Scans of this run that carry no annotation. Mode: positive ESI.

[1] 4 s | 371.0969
mass/charge = 355.067,299.060,285.007,281.049,268.976,266.998,149.044,129.053,111.043,91.057
I = 390,54,1000,35,71,47,46,33,34,142

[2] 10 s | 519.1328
mass/charge = 510.655,507.479,503.081,501.999,501.018,500.299,477.950,475.025,459.335,433.863,422.982,404.891,382.864,281.023
I = 219,448,467,481,1000,228,329,208,242,575,284,247,263,326

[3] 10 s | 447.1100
mass/charge = 361.023,360.026,359.026,343.013,328.881,261.071,241.104,187.094,174.936,167.054,158.962,151.041,149.043,149.022
I = 1000,144,203,402,129,377,83,103,161,98,186,108,367,106

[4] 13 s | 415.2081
mass/charge = 397.134,295.084,279.126,277.080,247.026,133.001,126.990,119.052,91.018
I = 118,282,31,66,33,74,72,1000,31

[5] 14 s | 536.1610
mass/charge = 415.033,359.026,344.974,341.015,326.963,299.059,281.049,239.093,225.041,223.062,221.083,167.054,149.044
I = 342,137,239,76,42,1000,665,49,40,87,104,132,440

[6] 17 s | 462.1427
mass/charge = 453.849,452.858,445.115,443.999,429.082,427.041,425.817,418.761,417.879
I = 38,78,1000,181,33,39,34,40,46

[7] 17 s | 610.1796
mass/charge = 418.992,415.033,400.981,355.067,344.974,299.059,285.008,281.049,239.093,221.083,167.054,149.044,91.057
I = 77,75,82,1000,56,205,379,139,121,273,46,127,40

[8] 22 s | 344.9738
mass/charge = 344.971,333.196,327.230,327.206,327.070,326.070,317.089,313.218,308.060,270.799,257.037,143.072,124.938,120.965
I = 797,152,407,381,1000,362,688,268,153,197,210,153,163,295

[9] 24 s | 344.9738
mass/charge = 328.917,328.047,327.116,326.315,317.067,309.160,301.054,299.042,283.181,245.047,231.064,227.104,213.035,199.104
I = 89,115,1000,167,58,50,57,74,46,36,42,79,106,65

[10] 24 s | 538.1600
mass/charge = 522.914,521.915,417.031,361.023,346.972,301.057,300.060,299.060,283.046,282.050,281.049,167.054,151.041,149.044
I = 198,315,657,226,358,1000,453,831,642,292,611,272,207,764

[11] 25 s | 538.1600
mass/charge = 530.272,529.440,528.558,521.126,520.234,519.266,505.069,503.212,502.234,494.214,493.216,433.203,283.091,281.001
I = 41,164,84,1000,563,234,258,54,69,100,46,41,88,70

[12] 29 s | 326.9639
mass/charge = 310.102,309.153,308.190,291.119,283.108,281.172,280.201,269.162,252.173,251.052,239.105,221.055,177.053,133.002
I = 91,1000,756,80,88,81,67,104,69,565,66,67,91,159

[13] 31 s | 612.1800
mass/charge = 444.305,437.211,423.192,357.064,356.068,355.067,301.057,299.060,287.003,286.007,285.007,221.082,149.044,133.085
I = 123,150,171,1000,298,653,116,168,251,122,293,250,177,225

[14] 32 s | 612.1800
mass/charge = 603.958,603.082,602.030,600.883,600.089,595.290,594.343,593.329,577.275,576.389,568.256,357.024,356.059,355.033
I = 115,302,113,303,115,386,1000,347,114,148,121,413,141,238

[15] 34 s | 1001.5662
mass/charge = 989.995,988.179,984.612,983.566,982.584,981.771,980.359,973.521,970.096,965.598,957.523,939.576,930.887,920.964
I = 314,330,513,1000,191,431,440,146,145,176,257,139,172,157

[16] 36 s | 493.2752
mass/charge = 484.937,484.059,482.252,476.217,475.295,474.362,470.884,465.122,458.187,457.258,449.223,433.202,431.207,419.188
I = 216,327,80,230,1000,71,54,56,84,112,111,94,48,48

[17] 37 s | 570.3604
mass/charge = 562.008,561.029,558.766,553.320,552.291,550.332,548.154,535.245,534.410,527.512,526.338,510.292,398.300,385.219
I = 524,254,64,904,1000,62,102,166,97,100,101,86,63,90

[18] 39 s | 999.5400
mass/charge = 988.347,987.635,986.776,982.902,982.297,981.525,968.082,955.476,954.301,953.638,893.799,889.334,885.644,844.249
I = 196,387,322,211,539,1000,352,508,143,319,248,165,117,234

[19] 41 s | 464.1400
mass/charge = 458.532,455.527,447.132,446.171,442.753,441.962,436.208,433.306,429.237,428.241,420.316,418.246,404.272,382.187
I = 108,275,426,1000,61,60,71,43,150,81,98,41,60,41

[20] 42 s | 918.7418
mass/charge = 906.239,903.877,903.178,901.297,900.360,896.839,889.060,883.613,882.976,858.544,805.384,730.551,717.662,434.206
I = 146,437,158,748,1000,345,100,139,103,124,213,119,135,93

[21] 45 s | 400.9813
mass/charge = 392.203,385.976,384.118,383.228,382.356,357.242,341.143,329.102,327.208,301.142,300.119,299.100,283.276,227.070
I = 88,193,197,1000,203,102,100,88,100,171,313,163,97,104

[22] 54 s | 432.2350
mass/charge = 414.077,362.023,210.948,208.952,133.085,98.983
I = 297,54,186,169,55,1000

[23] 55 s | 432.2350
mass/charge = 423.206,415.191,414.076,388.331,361.352,343.970,342.996,322.882,321.902,320.883,319.926,318.902,210.948,209.039
I = 42,804,1000,57,48,183,93,553,138,663,84,125,62,57

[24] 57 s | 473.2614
mass/charge = 465.112,463.912,456.140,455.170,451.065,437.259,431.053,429.297,425.227,417.296,415.899,413.211,411.234,397.395
I = 294,498,354,1000,162,136,283,169,144,132,221,158,159,135

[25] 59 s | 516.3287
mass/charge = 516.328,508.307,507.406,506.552,499.193,498.287,497.582,481.110,480.199,473.190,472.324,460.270,417.184,401.059
I = 394,112,352,128,1000,929,190,327,117,133,249,149,107,162

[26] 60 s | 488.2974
mass/charge = 479.860,479.179,476.313,472.271,471.268,470.259,453.206,445.262,444.212,431.220,429.207,415.164,401.013,327.278
I = 144,152,65,84,450,812,98,77,172,71,158,1000,139,68

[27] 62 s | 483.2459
mass/charge = 474.490,468.173,466.244,465.132,455.347,447.103,440.308,439.271,425.310,423.285,415.200,385.266,227.075,171.015
I = 151,67,287,1000,61,106,50,101,54,56,507,65,147,80

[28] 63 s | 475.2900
mass/charge = 466.047,459.150,458.152,457.226,447.055,431.213,419.864,419.200,416.228,415.224,363.125
I = 70,33,103,229,41,52,40,1000,264,49,152

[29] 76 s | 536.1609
mass/charge = 520.913,415.033,359.026,344.973,341.015,299.059,281.049,239.093,223.062,221.083,167.054,149.044
I = 90,315,139,242,82,1000,633,46,77,95,139,419

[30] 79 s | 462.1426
mass/charge = 453.827,452.953,445.126,444.359,434.243,430.997,427.134,426.184,418.363,417.266,416.152,403.017,402.171
I = 53,52,1000,298,41,42,41,35,41,41,31,39,41

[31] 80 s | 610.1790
mass/charge = 425.323,418.993,415.033,400.982,355.067,344.973,299.059,285.007,281.049,239.093,221.083,167.054,149.044
I = 46,53,81,101,1000,45,215,360,114,151,256,39,149

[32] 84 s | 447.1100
mass/charge = 438.837,437.913,431.039,430.065,429.113,428.270,416.330,403.117,343.072,141.146
I = 36,55,1000,148,204,40,34,45,44,36

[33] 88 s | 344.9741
mass/charge = 328.930,328.116,327.098,326.204,317.128,315.017,309.158
I = 143,96,1000,109,33,43,40

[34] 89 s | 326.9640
mass/charge = 326.961,311.935,308.061,285.007,268.975,251.045,233.035,229.100,174.991,153.069,98.983,95.085
I = 1000,18,46,41,20,36,86,33,58,63,576,28

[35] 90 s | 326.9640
mass/charge = 309.156,308.175,297.048,291.345,283.162,271.094,267.230,250.959,221.185,174.919,133.063
I = 194,68,37,33,40,42,34,1000,41,104,34

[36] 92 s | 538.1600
mass/charge = 522.912,521.914,460.947,417.031,361.022,346.970,301.056,300.059,299.059,283.046,282.049,281.049,167.054,149.043
I = 248,401,199,695,216,238,1000,425,756,613,225,541,257,760

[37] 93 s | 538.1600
mass/charge = 529.591,528.797,522.168,521.124,520.227,519.195,505.094,433.337,353.300,283.071,282.032,281.035
I = 34,41,36,1000,291,55,349,44,31,93,42,58

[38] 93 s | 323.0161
mass/charge = 323.015,305.025,304.022,295.021,276.811,269.973,252.036,251.031,175.001,98.984
I = 1000,43,93,48,6,8,6,36,5,9

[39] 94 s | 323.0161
mass/charge = 314.754,306.052,305.193,304.229,300.863,295.167,287.973,287.279,277.144,262.729,261.319,222.133,209.112,185.967
I = 73,183,1000,174,86,169,93,111,130,85,108,66,73,76

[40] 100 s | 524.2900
mass/charge = 515.990,514.976,507.275,506.260,505.315,502.956,501.904,481.226,480.447,464.248,437.331,419.272,339.272,184.229
I = 76,77,258,1000,55,61,42,53,50,35,36,67,506,50

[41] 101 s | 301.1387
mass/charge = 301.140,283.172,249.052,248.738,242.199,240.230,209.777,208.009,207.815,163.931,156.056,133.099
I = 1000,36,30,34,30,120,31,30,30,28,30,35

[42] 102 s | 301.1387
mass/charge = 284.143,283.175,282.212,273.207,259.037,257.174,255.242,245.136,244.175,240.299,238.989,191.139,171.119,132.972
I = 346,1000,60,76,58,108,182,86,60,229,115,68,65,59

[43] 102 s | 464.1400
mass/charge = 441.270,404.937,255.031,233.202,232.940,228.172,180.878,167.877,158.977,152.955,123.054,122.010
I = 182,1000,192,253,165,205,192,183,161,192,256,217

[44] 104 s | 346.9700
mass/charge = 346.967,329.048,311.038,254.042,239.080,109.047,108.044
I = 38,304,88,66,63,59,1000

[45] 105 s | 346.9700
mass/charge = 330.108,329.013,317.084,311.220,303.178,290.214,287.181,226.227,221.194,151.019,108.123
I = 167,1000,34,44,146,35,63,37,35,34,125

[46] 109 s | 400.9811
mass/charge = 392.778,385.964,384.226,383.215,382.366,378.979,365.279,357.224,341.240,311.224,301.175,300.111,299.194,283.253
I = 130,327,379,1000,193,154,135,117,175,107,277,425,293,161

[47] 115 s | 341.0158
mass/charge = 325.919,325.044,324.237,323.094,322.274,313.153,305.219,297.084,295.188,285.236,284.227,281.131,267.205,171.223
I = 111,82,113,1000,90,44,51,43,46,70,32,57,47,40

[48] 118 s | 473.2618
mass/charge = 467.189,465.024,464.109,457.002,456.198,455.246,450.810,436.957,431.225,429.242,417.153,413.168,397.333,392.478
I = 88,148,652,158,533,1000,158,152,175,207,191,387,76,130

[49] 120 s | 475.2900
mass/charge = 459.163,458.190,457.184,439.206,419.214,416.157,415.134,363.238
I = 34,84,171,36,1000,168,42,100

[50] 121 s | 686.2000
mass/charge = 678.114,674.556,669.254,668.297,627.180,501.430,431.080,430.053,429.146,357.036,355.026,343.130,342.050,341.022
I = 53,215,214,290,55,56,1000,326,365,63,161,80,53,66

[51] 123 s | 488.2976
mass/charge = 481.523,479.945,479.215,472.157,471.117,470.187,453.295,452.314,445.290,444.217,429.460,428.212,415.218,401.196
I = 130,193,350,251,830,959,145,140,194,314,163,224,1000,333

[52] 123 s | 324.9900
mass/charge = 313.002,309.961,297.008,278.811,269.127,255.154,252.036,209.115,191.925,165.087
I = 488,304,1000,579,435,375,340,297,254,627

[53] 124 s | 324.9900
mass/charge = 317.108,308.094,307.132,306.267,297.085,290.206,289.201,281.195,279.268,269.198,255.243,251.202,210.989,209.236
I = 99,189,1000,85,90,83,73,112,70,120,93,63,61,63

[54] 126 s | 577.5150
mass/charge = 569.388,568.704,565.727,561.242,560.350,559.327,543.184,535.274,533.298,503.461,479.264,321.277,265.271,239.290
I = 223,522,218,454,551,1000,135,85,134,126,130,145,366,191

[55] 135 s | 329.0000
mass/charge = 312.221,311.227,310.288,285.101,269.135,253.852,252.957,250.974,229.173,215.126,177.020,175.016
I = 39,540,72,35,33,41,1000,491,38,41,60,127

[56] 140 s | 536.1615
mass/charge = 520.914,415.033,359.026,344.973,341.015,326.962,299.059,281.049,239.093,223.062,221.083,167.054,149.044
I = 117,361,151,264,95,39,1000,709,66,92,128,121,424

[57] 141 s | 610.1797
mass/charge = 418.991,400.981,355.067,344.973,299.059,285.007,281.049,268.976,266.996,239.093,221.082,167.055,149.044,91.057
I = 114,163,716,121,413,1000,227,63,71,218,471,94,319,116

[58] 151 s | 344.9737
mass/charge = 328.958,328.256,327.123,326.297,315.004,309.197,299.263,233.194
I = 152,95,1000,135,43,44,44,39

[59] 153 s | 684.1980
mass/charge = 509.014,429.086,400.984,359.025,355.066,341.015,299.061,285.006,281.048,252.168,239.094,225.041,221.083,149.044
I = 54,274,102,1000,564,615,99,268,107,50,124,240,359,236

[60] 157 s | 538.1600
mass/charge = 522.914,521.914,502.053,460.948,417.032,361.024,346.971,301.057,300.060,299.059,283.047,282.050,281.049,149.044
I = 410,571,345,300,626,275,303,1000,402,868,705,245,545,724

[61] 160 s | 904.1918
mass/charge = 887.139,886.400,885.446,878.618,872.118,869.196,867.734,860.732,860.042,845.141,826.171,816.617,790.855,324.152
I = 1000,204,141,311,191,429,186,90,126,142,119,87,97,103

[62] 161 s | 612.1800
mass/charge = 402.981,357.065,356.067,355.067,301.056,299.060,287.004,286.007,285.007,281.048,239.093,221.082,182.082,149.044
I = 127,1000,409,517,146,137,329,142,450,109,227,325,119,260

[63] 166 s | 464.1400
mass/charge = 430.070,429.041,404.936,319.928,228.094,224.830,188.784,185.077,177.793,125.137
I = 198,459,1000,201,170,182,199,181,184,220

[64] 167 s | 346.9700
mass/charge = 329.049,311.041,269.976,254.044,109.047,108.044
I = 242,43,61,35,64,1000

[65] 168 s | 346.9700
mass/charge = 337.928,331.113,330.114,329.022,319.229,311.217,304.135,303.133,291.127,108.044
I = 87,40,148,1000,41,69,42,55,30,68

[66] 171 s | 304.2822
mass/charge = 304.279,287.100,286.117,276.199,263.014,262.101,260.161,258.090,257.235,256.296,244.057,215.153,123.044,122.049
I = 769,930,1000,77,67,89,206,113,64,418,120,112,70,517

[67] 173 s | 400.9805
mass/charge = 386.019,384.140,383.268,382.392,365.249,357.243,355.339,341.147,327.028,301.214,300.104,299.151,284.305,283.311
I = 485,330,1000,242,160,170,112,140,172,172,503,208,98,106

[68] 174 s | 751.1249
mass/charge = 742.214,733.995,732.589,716.096,653.566
I = 69,1000,46,999,80

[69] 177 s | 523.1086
mass/charge = 515.391,514.421,506.231,505.178,504.436,501.103,479.121,451.908,436.148,184.084
I = 35,71,182,1000,254,46,64,31,37,102

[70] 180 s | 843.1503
mass/charge = 808.112,412.042,411.058
I = 355,1000,780

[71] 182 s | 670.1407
mass/charge = 660.957,654.897,635.105,563.337,422.427,412.041,342.977,328.066,294.003,238.047,187.135,171.941
I = 40,96,145,44,39,1000,46,37,45,359,32,50

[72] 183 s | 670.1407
mass/charge = 661.116,653.151,652.234,651.443,626.316
I = 92,1000,140,47,41

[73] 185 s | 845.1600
mass/charge = 828.302,827.500,826.717,819.335,817.394,810.250,801.393,790.014,781.283,757.545,704.295,660.650,659.620,505.284
I = 711,1000,372,97,115,438,150,120,282,146,112,457,378,123

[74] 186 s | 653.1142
mass/charge = 644.740,643.734,637.077,636.252,635.220,634.403,608.355,594.421,593.232,555.353,468.395,467.379,397.114,353.222
I = 128,74,34,204,1000,208,38,52,41,49,119,73,44,37

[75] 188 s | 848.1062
mass/charge = 842.379,831.374,830.510,829.438,821.217,813.381,761.578,747.725,743.480,663.690,662.596,649.815,645.594,429.232
I = 283,250,1000,737,183,278,204,209,188,745,252,269,188,168

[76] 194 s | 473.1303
mass/charge = 432.277,423.310,413.073,305.193,295.997,269.874,254.282,118.102,96.032
I = 56,62,1000,68,63,60,56,52,50

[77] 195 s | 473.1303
mass/charge = 464.977,464.176,456.155,455.197,454.405,437.292,431.143,429.018,427.211,417.280,416.273,413.106,400.768,375.174
I = 158,179,224,686,127,60,931,137,102,124,80,1000,58,116

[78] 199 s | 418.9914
mass/charge = 410.876,410.214,403.092,402.169,401.136,400.362,375.285,373.204,363.153,278.700,275.054,265.254,149.071,127.137
I = 104,111,283,151,885,128,52,53,1000,64,237,82,56,117

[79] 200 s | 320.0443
mass/charge = 311.071,302.987,301.916,285.064,260.121,249.221,208.980
I = 42,1000,382,234,55,60,35

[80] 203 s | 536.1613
mass/charge = 520.914,415.033,359.026,344.974,341.015,326.963,299.059,281.049,239.093,223.062,221.082,167.054,149.044
I = 67,358,140,248,75,40,1000,666,56,92,109,136,461

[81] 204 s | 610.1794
mass/charge = 418.992,400.981,355.067,344.974,299.059,285.007,281.049,268.976,239.093,225.042,221.082,167.054,149.044,91.057
I = 139,198,713,133,350,1000,247,77,219,65,425,94,327,128

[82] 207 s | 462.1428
mass/charge = 452.736,445.070,444.014
I = 74,1000,216

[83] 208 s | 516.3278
mass/charge = 460.066,445.077,324.091,320.043,294.280,184.068,158.962,107.966,102.127
I = 74,53,66,54,55,57,115,105,1000

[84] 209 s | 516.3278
mass/charge = 507.906,506.991,499.229,498.218,481.090,480.113,471.409,460.365,453.302,430.889,379.908,375.126,373.147,327.090
I = 387,204,344,1000,302,168,79,185,81,235,375,79,81,100

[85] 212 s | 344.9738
mass/charge = 344.972,327.980,327.230,327.070,326.960,326.070,317.090,315.000,288.288,286.010,225.901,183.174,96.995,95.085
I = 552,78,171,1000,81,151,319,107,134,102,76,75,88,78

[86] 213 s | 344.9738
mass/charge = 329.000,328.091,327.104,326.273,316.958
I = 222,68,1000,147,31

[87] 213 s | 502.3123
mass/charge = 485.121,479.395,444.208,409.100,323.920,258.956,211.067,166.835,144.870,121.028,94.004,92.996,91.093,91.088
I = 1000,491,417,568,369,371,372,362,350,946,440,362,359,339

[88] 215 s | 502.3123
mass/charge = 493.301,485.974,485.217,484.248,472.477,467.215,466.080,459.366,456.233,445.547,415.144,361.335,341.214,281.038
I = 104,60,1000,905,105,102,178,139,69,61,234,616,73,183

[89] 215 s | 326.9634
mass/charge = 326.962,311.938,309.062,308.059,286.008,285.007,268.976,251.046,233.035,229.100,174.991,153.069,109.101,98.984
I = 1000,22,18,52,13,34,20,18,46,10,23,22,9,239

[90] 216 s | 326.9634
mass/charge = 318.238,310.133,309.112,308.187,297.010,282.972,250.941,239.103,174.987,133.056
I = 43,55,207,62,32,35,1000,31,57,60

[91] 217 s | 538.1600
mass/charge = 522.911,521.914,460.947,417.031,361.022,346.970,301.057,300.060,299.059,283.046,282.049,281.049,151.040,149.044
I = 235,312,220,586,210,318,1000,414,830,700,214,564,243,744

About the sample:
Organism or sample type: Homo sapiens
Acquired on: LTQ Orbitrap Velos
Preparation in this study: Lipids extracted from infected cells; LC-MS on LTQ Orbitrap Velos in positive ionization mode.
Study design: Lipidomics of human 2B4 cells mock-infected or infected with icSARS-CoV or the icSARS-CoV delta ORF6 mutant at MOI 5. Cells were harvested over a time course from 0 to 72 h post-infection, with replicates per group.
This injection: strain: 2B4; dose: MOI 5; time: 12 h post-infection; material: cells; method: lipidomics, positive ionization, LTQ Orbitrap Velos; treatment: mock infection
Dataset: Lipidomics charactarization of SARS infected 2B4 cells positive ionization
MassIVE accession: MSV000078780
